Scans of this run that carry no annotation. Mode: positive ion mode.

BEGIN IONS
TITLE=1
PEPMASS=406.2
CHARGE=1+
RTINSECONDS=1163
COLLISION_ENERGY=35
131.0 9
191.2 4
209.1 100
209.7 2
239.2 2
282.9 2
313.2 2
325.1 2
327.6 2
343.1 4
345.3 3
346.3 2
352.3 2
359.0 2
360.1 4
361.2 7
362.4 3
370.0 2
371.1 3
373.3 3
374.3 4
383.9 2
385.8 2
388.2 23
389.4 6
390.3 2
396.7 5
397.4 5
END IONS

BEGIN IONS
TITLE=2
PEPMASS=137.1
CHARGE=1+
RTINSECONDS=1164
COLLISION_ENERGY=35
81.1 4
90.0 100
91.1 5
95.0 6
109.0 3
116.1 2
119.0 15
120.0 6
125.0 1
END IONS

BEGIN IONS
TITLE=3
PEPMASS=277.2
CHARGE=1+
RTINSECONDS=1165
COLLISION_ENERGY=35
114.1 16
115.0 12
147.0 5
217.2 18
218.2 11
219.3 1
235.2 5
260.2 100
261.2 17
END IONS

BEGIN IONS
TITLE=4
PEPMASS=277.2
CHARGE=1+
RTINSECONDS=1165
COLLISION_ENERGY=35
114.1 8
115.0 12
116.1 4
147.1 1
148.1 2
174.2 3
175.2 1
217.3 4
218.2 15
219.2 6
235.2 1
236.2 5
260.2 5
261.2 100
263.2 1
END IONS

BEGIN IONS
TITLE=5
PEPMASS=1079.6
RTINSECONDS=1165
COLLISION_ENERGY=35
1038.8 27
1043.1 32
1046.0 59
1050.6 25
1051.6 25
1053.0 58
1053.9 27
1054.7 35
1055.7 23
1057.2 73
1057.8 74
1058.6 23
1059.4 29
1060.4 100
1061.1 47
1061.8 59
1062.8 63
1063.7 47
1064.6 78
1065.9 94
1067.1 93
1068.2 36
1069.1 58
END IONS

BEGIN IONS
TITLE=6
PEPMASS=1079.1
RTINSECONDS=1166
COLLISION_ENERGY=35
1035.7 28
1038.2 20
1041.5 25
1043.4 19
1046.1 53
1048.3 34
1049.8 37
1050.9 25
1051.9 23
1052.8 21
1053.7 23
1054.4 34
1055.1 45
1056.2 25
1057.3 74
1059.1 33
1060.4 100
1061.7 62
1063.1 70
1064.2 66
1065.0 27
1066.0 85
1066.8 20
1067.5 29
1068.8 73
END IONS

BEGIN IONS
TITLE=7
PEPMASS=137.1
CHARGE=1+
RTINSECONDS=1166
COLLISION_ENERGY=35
81.1 5
90.0 100
91.0 4
95.0 6
109.0 3
115.9 1
116.6 2
118.9 11
120.1 7
125.2 1
127.5 1
END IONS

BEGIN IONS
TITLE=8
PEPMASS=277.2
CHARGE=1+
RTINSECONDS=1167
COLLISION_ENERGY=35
114.1 16
115.1 12
147.0 5
174.2 2
217.2 19
218.2 10
219.2 2
235.2 5
236.2 1
260.2 100
261.2 17
END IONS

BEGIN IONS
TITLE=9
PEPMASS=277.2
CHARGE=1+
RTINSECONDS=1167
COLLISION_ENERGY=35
114.1 8
115.1 12
116.1 4
147.0 2
148.1 2
174.1 5
175.1 2
201.1 2
215.1 1
217.2 3
218.2 15
219.2 5
235.2 2
236.2 6
249.2 2
260.2 8
261.2 100
263.2 2
269.0 2
END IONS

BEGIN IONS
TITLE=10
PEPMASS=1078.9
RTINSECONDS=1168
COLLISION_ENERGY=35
1034.4 16
1038.4 19
1040.2 18
1041.1 19
1043.1 17
1043.8 19
1045.2 18
1046.2 54
1047.5 20
1048.9 20
1051.7 17
1054.1 50
1054.8 38
1055.7 16
1057.0 67
1057.7 41
1060.0 36
1061.1 61
1062.1 35
1063.7 41
1064.6 45
1065.6 20
1066.3 93
1067.4 42
1068.8 100
1069.7 39
END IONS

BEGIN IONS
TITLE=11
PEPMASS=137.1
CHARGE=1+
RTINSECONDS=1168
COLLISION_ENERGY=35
81.0 4
89.9 100
91.1 3
95.0 6
108.1 1
109.1 3
116.2 1
119.0 7
120.0 6
END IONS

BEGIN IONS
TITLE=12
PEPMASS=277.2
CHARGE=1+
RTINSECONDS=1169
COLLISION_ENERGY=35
114.1 14
115.1 12
147.0 4
157.2 1
171.2 1
173.2 1
174.2 1
201.1 1
215.2 1
217.2 20
218.2 7
219.3 1
231.1 1
235.2 6
236.1 3
248.3 1
255.0 1
256.3 2
258.2 2
260.2 100
261.2 15
END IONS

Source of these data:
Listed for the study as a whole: Medicago truncatula, blank sample
Acquired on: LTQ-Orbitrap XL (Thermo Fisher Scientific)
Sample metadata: organism: Medicago truncatula; treatment: 13C-labeled; tissue: shoot; cultivar: Jemalong A17
Title: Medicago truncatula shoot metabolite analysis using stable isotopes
